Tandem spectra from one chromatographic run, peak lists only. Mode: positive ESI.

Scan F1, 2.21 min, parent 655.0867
(655.0874,74)
(646.3837,2)
(638.1482,2)
(637.3398,10)
(636.6845,5)
(634.6988,2)
(626.7474,2)
(623.0438,5)
(620.2688,1)
(619.3494,2)
(611.3589,2)
(610.1162,4)
(609.0930,36)
(599.0571,2)
(565.3177,1)
(555.2179,1)
(457.0983,1)
(456.3029,1)
(357.0613,2)
(355.1408,1)
(341.0291,1)
(340.1378,5)
(338.9985,100)
(316.9810,4)
(311.1549,2)
(280.9621,7)
(253.2250,2)
(235.1507,2)

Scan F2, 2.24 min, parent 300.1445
(290.1529,9)
(284.0020,9)
(283.1085,77)
(282.2638,100)
(274.0551,4)
(273.1777,8)
(272.0061,67)
(270.0712,5)
(269.1214,5)
(268.1770,34)
(266.9854,7)
(264.1824,13)
(258.2335,8)
(256.0117,65)
(255.1973,22)
(254.1223,15)
(239.9109,19)
(238.1199,4)
(237.1580,17)
(228.2201,14)
(222.1740,4)
(210.8344,8)
(200.0473,4)
(195.9798,4)
(169.9102,20)
(169.0820,8)
(142.0660,20)
(137.1313,7)

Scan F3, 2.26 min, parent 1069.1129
(1054.6869,1)
(1051.4968,1)
(1022.9341,10)
(993.8033,1)
(972.0571,13)
(971.0029,100)
(902.3258,1)
(795.2150,2)
(791.0939,2)
(656.0410,4)
(654.9843,24)

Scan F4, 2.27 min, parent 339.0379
(322.2518,5)
(321.1495,42)
(320.2972,2)
(311.0218,53)
(307.2122,5)
(306.3815,1)
(304.2645,1)
(303.3320,3)
(297.2496,2)
(296.3126,1)
(295.2175,2)
(293.1724,6)
(281.0141,100)
(279.1849,5)
(277.2511,1)
(275.0690,4)
(265.2654,2)
(261.0790,1)
(256.2104,1)
(247.2468,1)
(227.1111,1)
(213.1841,3)
(211.1145,3)
(207.1101,2)
(179.1882,1)
(163.1432,1)
(155.0690,1)
(151.0816,1)

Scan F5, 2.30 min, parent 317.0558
(302.1206,3)
(301.0346,3)
(299.8780,12)
(298.9974,100)
(298.3433,15)
(289.0736,51)
(286.0996,3)
(285.1224,11)
(282.0874,4)
(273.0940,4)
(272.0415,10)
(270.9757,90)
(269.9961,9)
(257.0230,4)
(256.1512,17)
(255.2790,5)
(254.1463,6)
(247.2216,4)
(244.2626,5)
(229.0828,8)
(217.0328,6)
(200.1821,5)
(198.9988,7)
(193.1075,3)
(188.9198,4)
(173.0262,3)
(160.9766,6)
(154.9146,3)

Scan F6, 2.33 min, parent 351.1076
(332.9509,17)
(304.3155,18)
(272.8459,17)
(240.1092,17)
(211.1344,28)
(193.1014,68)
(192.0959,100)
(191.0901,36)
(189.0120,13)
(172.1182,21)
(171.1200,60)
(164.1228,27)
(163.1170,26)
(143.0885,34)
(115.0928,20)
(100.1151,16)

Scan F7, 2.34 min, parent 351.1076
(336.3350,13)
(333.1359,61)
(332.2887,37)
(331.4056,20)
(323.2497,5)
(319.0531,8)
(315.0812,10)
(309.0377,6)
(307.1472,12)
(305.3160,9)
(304.3074,14)
(303.2300,11)
(297.1930,5)
(293.7736,4)
(293.1131,23)
(291.3050,15)
(289.2343,6)
(219.0956,9)
(218.1861,13)
(214.8224,7)
(212.0174,6)
(211.0977,100)
(210.1188,56)
(191.1227,5)
(172.1899,8)
(171.0550,21)
(164.0436,9)
(162.9151,13)

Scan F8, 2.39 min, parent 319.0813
(302.1024,100)
(301.1174,8)
(290.0641,10)
(284.0919,41)
(274.1077,12)
(273.1236,6)
(272.1729,4)
(256.0966,82)
(192.0964,4)
(188.0708,27)
(166.0500,7)
(142.9667,3)
(130.0621,4)
(111.9712,4)
(110.0650,8)
(100.9707,4)

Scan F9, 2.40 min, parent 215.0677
(197.0082,5)
(184.9973,3)
(182.9739,3)
(164.9895,10)
(136.9778,4)
(118.9878,100)
(101.0027,28)
(97.0170,9)
(83.0369,17)
(71.1050,7)

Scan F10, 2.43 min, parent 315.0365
(300.0680,2)
(298.1053,13)
(297.0722,100)
(287.1653,41)
(285.0842,2)
(283.9065,7)
(282.9871,93)
(279.1269,1)
(274.0000,4)
(273.1503,3)
(272.1854,2)
(271.1419,2)
(270.1319,3)
(269.1453,8)
(255.1945,5)
(254.2876,24)
(253.0617,1)
(246.8664,1)
(241.1010,1)
(237.0612,3)
(231.1198,1)
(227.2233,2)
(219.0387,5)
(212.2105,1)
(191.1607,1)
(187.0919,8)
(182.2311,1)
(88.1005,1)

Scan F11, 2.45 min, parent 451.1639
(433.1935,41)
(432.3582,1)
(395.0972,100)
(387.1882,45)
(377.1701,2)
(339.0607,1)
(331.1648,3)

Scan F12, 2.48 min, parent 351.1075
(333.3021,100)
(332.3847,57)
(331.3636,8)
(324.1364,14)
(318.7498,31)
(309.1235,23)
(305.3348,43)
(293.0544,60)
(291.2446,28)
(290.2209,6)
(289.2112,6)
(265.1353,8)
(264.1239,6)
(254.3029,12)
(251.3115,11)
(244.1839,9)
(231.2147,7)
(218.1977,63)
(210.2096,86)
(203.0199,20)
(193.1249,27)
(179.1821,10)
(172.1517,45)
(171.1855,49)
(155.0961,5)
(143.0973,14)
(135.1566,11)
(104.1219,9)

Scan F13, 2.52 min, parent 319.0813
(302.1800,100)
(301.0982,79)
(291.1040,13)
(281.0839,3)
(277.0352,12)
(275.1819,9)
(273.2336,7)
(263.2990,7)
(259.1994,13)
(254.2090,6)
(247.1562,7)
(237.2519,9)
(229.1098,6)
(220.0225,4)
(217.0997,25)
(211.2106,6)
(207.0648,9)
(202.0367,9)
(200.9915,13)
(196.1184,8)
(191.1013,23)
(182.1908,9)
(155.0829,8)
(150.9885,12)
(138.8575,10)
(135.0005,11)
(133.0702,10)
(115.1427,10)

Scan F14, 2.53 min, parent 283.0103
(266.0576,3)
(265.1744,25)
(255.1748,2)
(247.1738,1)
(240.9688,7)
(239.1543,10)
(237.1836,3)
(223.0847,1)
(221.1747,9)
(195.0262,19)
(192.8650,1)
(181.1669,1)
(176.9779,98)
(165.9536,1)
(132.9612,100)
(130.9664,2)
(112.0018,1)
(111.0485,1)
(88.9801,64)

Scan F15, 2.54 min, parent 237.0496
(220.0131,6)
(219.1874,44)
(218.1713,13)
(210.0751,1)
(209.2161,6)
(206.0271,3)
(205.1098,100)
(195.2077,2)
(181.0944,5)
(179.1714,5)
(177.0820,11)
(173.0753,2)
(163.1329,15)
(162.0840,1)
(160.1270,2)
(159.0230,16)
(141.0931,5)
(135.1446,2)
(132.1431,1)
(123.0631,13)
(119.0095,23)
(113.1202,1)
(109.1477,5)
(107.0089,2)
(105.0286,11)
(104.0633,46)
(99.1064,3)
(95.1314,6)

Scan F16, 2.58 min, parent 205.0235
(187.9525,100)
(186.9445,16)
(177.1051,7)
(173.0877,16)
(172.0957,12)
(162.8085,2)
(161.0921,6)
(160.1519,4)
(158.9941,3)
(149.0091,22)
(147.1255,6)
(146.0837,1)
(145.0619,11)
(143.0468,2)
(131.0116,3)
(121.0482,3)
(117.0307,2)
(106.9950,1)
(103.9670,5)

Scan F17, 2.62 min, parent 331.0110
(331.0107,100)
(298.9858,1)
(258.0979,3)
(237.0493,2)
(187.0607,2)
(186.0582,28)
(146.1096,1)
(145.1044,15)

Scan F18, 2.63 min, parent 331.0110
(313.1906,8)
(312.2154,3)
(303.2525,3)
(299.0126,100)
(298.1201,7)
(273.1991,3)
(272.0546,2)
(271.2018,5)
(269.1039,2)
(267.1607,2)
(263.0172,2)
(258.0101,1)
(256.0752,2)
(253.1080,6)
(249.0887,18)
(237.1658,2)
(235.2342,4)
(226.9694,3)
(211.1230,2)
(209.1283,2)
(207.2401,6)
(205.1041,2)
(203.1819,10)
(187.1079,2)
(185.8897,9)
(184.0947,2)
(155.1416,2)
(145.1061,2)

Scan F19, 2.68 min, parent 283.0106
(268.1688,4)
(267.0575,5)
(266.0445,17)
(265.1333,46)
(255.2117,11)
(251.1421,22)
(247.2144,5)
(241.1811,12)
(239.0900,15)
(229.1725,7)
(225.1229,7)
(223.0733,22)
(221.0510,3)
(212.8483,4)
(209.0922,20)
(207.9064,6)
(201.0276,19)
(199.1943,3)
(195.1543,31)
(184.9693,5)
(181.1550,3)
(177.1722,73)
(166.9922,9)
(134.9073,3)
(132.9933,100)
(123.0548,9)
(105.0787,3)
(88.9949,45)

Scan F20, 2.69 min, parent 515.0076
(268.9985,48)
(268.9172,3)
(186.9953,100)
(104.9921,34)

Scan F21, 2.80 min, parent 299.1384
(282.2501,18)
(281.2177,100)
(271.0263,73)
(267.1682,43)
(257.1925,22)
(255.0997,31)
(253.2318,36)
(242.9904,26)
(239.1152,25)
(228.9143,14)
(225.1053,78)
(223.9694,14)
(223.1219,21)
(217.0435,63)
(211.0747,61)
(208.9531,33)
(199.2191,11)
(197.2025,23)
(195.0814,19)
(181.0324,26)
(180.0347,21)
(164.9531,16)
(153.0648,13)
(143.0221,12)
(136.9719,20)
(135.1206,15)
(122.9903,13)
(120.9692,19)

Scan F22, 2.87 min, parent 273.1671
(255.1292,100)
(245.1788,11)
(241.0338,16)
(230.1443,5)
(227.1648,30)
(215.1176,12)
(214.2673,10)
(213.0544,14)
(204.9443,17)
(203.2210,7)
(201.0918,5)
(198.0904,11)
(196.9222,7)
(189.0771,6)
(187.1355,7)
(185.1084,5)
(182.9617,5)
(177.0780,5)
(171.1873,5)
(149.1452,9)
(146.9473,5)
(145.0936,5)
(142.9079,5)
(140.8398,15)
(133.0122,18)
(131.1073,6)
(121.0483,5)
(111.1285,10)

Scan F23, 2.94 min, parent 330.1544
(313.1698,57)
(312.2201,36)
(311.3484,14)
(295.2472,7)
(288.2498,4)
(287.2314,5)
(285.0565,9)
(284.0515,5)
(277.1036,5)
(272.2551,8)
(271.2070,19)
(270.1579,5)
(267.1664,10)
(260.2063,6)
(258.1938,9)
(253.3185,9)
(245.0365,5)
(223.7606,4)
(208.1214,6)
(207.0632,100)
(198.0470,6)
(190.1511,5)
(187.0892,10)
(186.0623,41)
(174.9918,6)
(169.1561,7)
(165.0441,7)
(145.1271,11)

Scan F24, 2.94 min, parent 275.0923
(275.0913,18)
(265.9907,8)
(258.0630,1)
(257.1172,1)
(243.1003,4)
(234.9160,1)
(233.1173,6)
(215.1066,4)
(201.0910,11)
(175.0157,2)
(173.0959,4)
(173.0242,27)
(162.0891,1)
(160.0839,3)
(159.0802,2)
(143.0679,12)
(131.0855,1)
(128.9535,8)
(125.0572,100)
(113.0596,3)

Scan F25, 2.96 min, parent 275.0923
(265.9799,1)
(258.1060,21)
(257.1871,9)
(248.2317,1)
(247.2466,2)
(243.0729,7)
(233.2046,7)
(229.2092,2)
(217.1658,2)
(215.1109,2)
(211.0707,1)
(201.1369,2)
(189.1216,7)
(175.1461,2)
(173.0262,10)
(165.0717,1)
(149.1364,1)
(143.0643,4)
(124.9438,100)
(123.0738,1)

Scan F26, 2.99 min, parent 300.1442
(291.7596,2)
(284.2660,1)
(283.1138,100)
(282.1680,24)
(277.1443,1)
(276.1847,1)
(272.1624,3)
(268.0469,2)
(265.2472,2)
(264.3098,1)
(259.9203,1)
(259.0826,4)
(257.0721,2)
(254.2721,5)
(242.0982,3)
(241.1484,5)
(240.2196,4)
(239.2049,4)
(237.1138,1)
(232.1754,1)
(212.2177,3)
(206.7947,1)
(203.1519,3)
(178.1122,1)
(168.1092,4)
(156.0328,2)
(133.1607,2)
(124.1564,1)

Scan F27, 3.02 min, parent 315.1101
(297.1789,8)
(287.1518,2)
(283.0727,14)
(269.1172,2)
(256.1468,29)
(255.1316,100)
(254.2330,6)
(187.1228,3)
(171.0597,1)
(154.1682,2)
(153.0409,9)
(144.1541,1)
(135.0158,3)
(86.0042,1)
(85.0162,17)

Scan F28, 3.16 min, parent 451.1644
(433.0862,57)
(395.0302,100)
(387.1492,62)
(377.1126,3)
(369.1208,1)
(339.0765,1)
(331.0867,5)

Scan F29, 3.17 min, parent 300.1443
(283.0957,100)
(282.1686,32)
(281.2560,6)
(268.2387,3)
(266.2313,2)
(265.1880,2)
(258.1507,6)
(254.9589,4)
(249.2764,1)
(241.1508,42)
(236.1786,3)
(234.1662,1)
(215.2032,3)
(211.1311,2)
(195.0647,2)
(189.0951,2)
(176.0400,2)
(170.0258,1)
(168.0066,2)
(164.9776,1)
(163.0323,1)
(147.0916,2)
(141.9300,1)
(132.0990,2)
(110.1368,1)
(106.0862,1)
(99.0293,11)
(97.1218,1)

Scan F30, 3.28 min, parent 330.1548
(313.1356,24)
(312.2945,19)
(302.3417,4)
(298.1326,20)
(297.1616,3)
(293.1519,4)
(288.9978,3)
(284.2289,4)
(272.1403,9)
(271.1367,13)
(270.1743,44)
(269.1331,15)
(268.3023,5)
(267.1754,3)
(256.1201,4)
(255.1389,4)
(253.1788,4)
(251.9641,3)
(206.9940,100)
(200.9424,3)
(198.1995,3)
(187.1152,4)
(186.0090,15)
(183.1395,3)
(180.0450,3)
(167.1139,7)
(145.0581,11)
(85.0471,6)

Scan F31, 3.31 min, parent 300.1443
(284.7976,3)
(282.8904,100)
(280.9886,2)
(269.1827,1)
(268.1720,3)
(265.2748,1)
(264.0751,2)
(262.7754,2)
(254.2110,6)
(241.1427,7)
(240.2220,6)
(214.9448,1)
(202.8668,2)
(192.0717,1)
(180.8930,1)
(177.1831,1)
(168.0658,3)
(164.8672,3)
(146.0564,1)
(145.0103,3)
(141.0760,1)
(140.0422,1)
(130.0065,2)
(125.0984,1)
(123.1249,2)
(114.0956,3)
(112.0099,1)
(99.0462,13)

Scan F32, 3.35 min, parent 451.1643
(433.0956,50)
(395.0471,100)
(393.9897,2)
(387.1198,52)
(377.0520,2)
(369.1407,1)
(339.0890,1)
(331.0830,4)

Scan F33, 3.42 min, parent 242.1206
(225.1466,75)
(224.1979,100)
(223.1618,10)
(210.1775,11)
(207.2082,17)
(206.1360,15)
(205.2365,9)
(201.0010,9)
(200.1630,96)
(197.0799,5)
(191.1646,5)
(189.1810,7)
(186.0717,7)
(184.1717,10)
(182.8585,11)
(181.8841,35)
(172.9676,5)
(172.1806,6)
(156.1133,4)
(154.1164,6)
(152.0791,7)
(149.1523,4)
(147.0925,7)
(140.1342,8)
(135.0978,8)
(126.0380,8)
(124.0471,8)
(122.9621,7)

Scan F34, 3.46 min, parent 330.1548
(313.2372,26)
(312.2527,30)
(311.2136,4)
(302.9520,3)
(302.2045,6)
(298.0790,5)
(295.1803,14)
(289.1418,9)
(288.1911,3)
(275.0856,2)
(272.1330,15)
(271.2060,100)
(270.2420,14)
(269.3129,10)
(263.2392,3)
(258.2811,6)
(253.0051,7)
(245.0593,3)
(219.0907,5)
(207.1360,75)
(206.2607,3)
(186.0187,25)
(180.9211,3)
(169.0819,9)
(150.1329,2)
(145.0041,6)
(138.0988,3)
(85.0776,19)

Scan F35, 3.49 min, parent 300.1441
(283.2394,100)
(271.3160,7)
(265.3267,19)
(259.2520,3)
(258.2883,5)
(255.2594,5)
(253.9438,3)
(241.1992,3)
(239.7845,6)
(237.2938,5)
(212.2572,17)
(211.0852,2)
(210.1461,5)
(201.9873,3)
(181.1318,2)
(175.0854,9)
(169.9454,5)
(168.0466,11)
(165.0017,6)
(156.1259,5)
(153.0215,3)
(138.1796,3)
(137.0593,3)
(121.1567,5)
(115.0849,3)
(114.1492,10)
(106.0688,6)
(93.0601,3)

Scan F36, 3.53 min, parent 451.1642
(433.0769,48)
(395.0330,100)
(387.1046,54)
(377.0849,3)
(339.0768,1)
(331.1104,4)

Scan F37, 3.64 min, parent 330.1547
(313.2666,7)
(312.3424,5)
(311.2995,4)
(285.2463,1)
(275.1785,1)
(272.1790,5)
(271.1453,100)
(269.2957,2)
(268.1938,3)
(260.0989,1)
(259.0465,2)
(258.0188,2)
(256.0951,2)
(254.0129,3)
(253.1218,2)
(207.0741,27)
(196.2256,1)
(193.1559,2)
(190.0649,1)
(187.0899,1)
(186.0434,5)
(175.0125,1)
(168.9898,3)
(141.1313,2)
(111.1336,2)
(99.0779,1)
(85.0104,13)
(71.0402,1)

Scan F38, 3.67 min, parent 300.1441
(283.0907,100)
(282.1384,83)
(277.1033,4)
(272.2425,8)
(271.1590,11)
(267.2263,3)
(265.1181,10)
(255.2527,3)
(252.1508,3)
(247.2086,6)
(244.0936,9)
(236.8474,3)
(227.2693,7)
(226.0826,4)
(225.0681,5)
(214.2672,4)
(190.1679,4)
(184.1967,8)
(172.1534,3)
(169.0525,4)
(168.1414,7)
(164.9958,4)
(127.9791,6)
(127.0772,8)
(123.0275,10)
(113.0796,3)
(95.0313,6)
(86.0912,4)

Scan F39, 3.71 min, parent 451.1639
(433.0862,52)
(395.0418,100)
(387.1207,55)
(377.1339,2)
(339.0529,1)
(331.0773,5)

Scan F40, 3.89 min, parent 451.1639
(433.1542,45)
(432.4536,3)
(395.0619,100)
(387.1284,53)
(377.2060,2)
(369.1502,1)
(339.0164,2)
(331.1963,4)

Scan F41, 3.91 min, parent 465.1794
(447.2499,8)
(446.1971,1)
(433.0615,100)
(429.2480,2)
(409.0056,44)
(387.0909,62)
(386.2786,3)
(377.0756,3)
(369.0838,1)
(331.0501,5)

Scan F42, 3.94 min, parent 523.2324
(494.0525,8)
(465.1796,20)
(460.8187,100)
(442.8084,86)
(433.1570,20)
(382.8710,9)
(380.8514,15)
(362.8419,52)
(355.2160,8)
(192.8962,8)
(190.7800,9)
(183.1520,9)
(130.1213,7)

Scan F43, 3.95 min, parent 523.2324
(515.2522,3)
(514.5217,3)
(506.2221,8)
(505.3129,25)
(504.3806,17)
(493.7605,3)
(491.3797,4)
(490.3773,4)
(487.3252,7)
(485.3099,3)
(481.2513,4)
(479.0248,8)
(477.3777,4)
(465.1399,100)
(464.1649,13)
(463.1350,14)
(437.3924,4)
(435.2931,4)
(425.1602,13)
(419.2644,4)
(415.0374,3)
(403.2587,5)
(393.1982,3)
(387.1443,6)
(355.1381,5)
(348.3377,6)
(339.3696,4)
(279.1482,3)

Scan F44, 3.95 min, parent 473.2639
(455.3509,12)
(437.3414,10)
(419.3265,4)
(417.0834,8)
(413.3388,4)
(409.1747,100)
(377.2711,3)
(371.1628,5)
(363.2522,5)
(357.1440,2)
(341.2453,3)
(119.0852,4)
(109.1009,5)
(95.0852,4)

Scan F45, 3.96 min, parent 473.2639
(456.1807,4)
(455.3042,100)
(454.4059,12)
(437.2860,68)
(431.9610,7)
(429.3126,5)
(427.3276,11)
(419.3463,9)
(417.2162,10)
(415.1485,7)
(413.4109,11)
(410.1176,9)
(409.1371,56)
(403.2740,4)
(391.3334,5)
(379.2622,5)
(377.2642,11)
(371.2706,7)
(365.2892,9)
(363.2205,7)
(359.3243,7)
(357.3423,5)
(349.1872,4)
(343.2645,7)
(341.2405,6)
(327.2684,4)
(231.2425,4)
(193.2327,5)

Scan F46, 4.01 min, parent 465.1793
(447.2812,2)
(433.1000,100)
(409.0800,58)
(408.1856,1)
(387.1545,61)
(377.0312,3)
(369.1724,1)
(331.1244,4)

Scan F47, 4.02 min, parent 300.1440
(283.1523,100)
(282.2072,20)
(267.1344,1)
(258.9011,1)
(258.2072,2)
(254.2176,3)
(241.2792,3)
(225.1230,3)
(223.1234,2)
(212.1387,2)
(190.0064,1)
(187.2296,1)
(175.2002,1)
(170.1611,1)
(168.2151,1)
(156.9922,2)
(121.0463,1)
(101.0890,1)
(81.9856,1)

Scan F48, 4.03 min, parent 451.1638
(434.0014,2)
(433.0286,50)
(395.0133,100)
(387.0845,52)
(377.0540,2)
(338.9097,1)
(331.1082,4)

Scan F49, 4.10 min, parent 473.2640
(456.2778,10)
(455.3099,100)
(454.6592,20)
(437.3241,74)
(427.1463,6)
(419.2512,10)
(417.0880,18)
(415.1438,21)
(413.3759,9)
(410.1681,20)
(409.1045,79)
(385.3740,7)
(383.3079,6)
(381.1984,7)
(375.0687,12)
(371.1307,14)
(366.2168,5)
(359.1894,7)
(357.2051,9)
(345.2367,7)
(343.1933,12)
(341.3299,7)
(321.3563,8)
(313.2558,6)
(299.0578,6)
(265.3094,8)
(221.1453,6)
(197.1143,6)

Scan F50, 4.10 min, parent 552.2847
(507.2097,8)
(489.7725,25)
(471.7618,100)
(465.1797,12)
(433.1516,20)
(409.8085,7)
(391.7950,59)
(387.1915,14)
(366.3581,6)
(346.0650,6)
(329.9681,7)
(325.9027,6)
(299.0863,6)

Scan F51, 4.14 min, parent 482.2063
(465.1770,95)
(445.2315,52)
(424.3298,47)
(383.0721,61)
(368.8096,49)
(356.3149,52)
(339.2495,100)
(243.2965,48)
(234.0042,53)
(96.0443,48)

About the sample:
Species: Homo sapiens
MS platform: LTQ Velos ETD
Method: LC-MS/MS lipidomics positive mode
Material: blood plasma
Clinical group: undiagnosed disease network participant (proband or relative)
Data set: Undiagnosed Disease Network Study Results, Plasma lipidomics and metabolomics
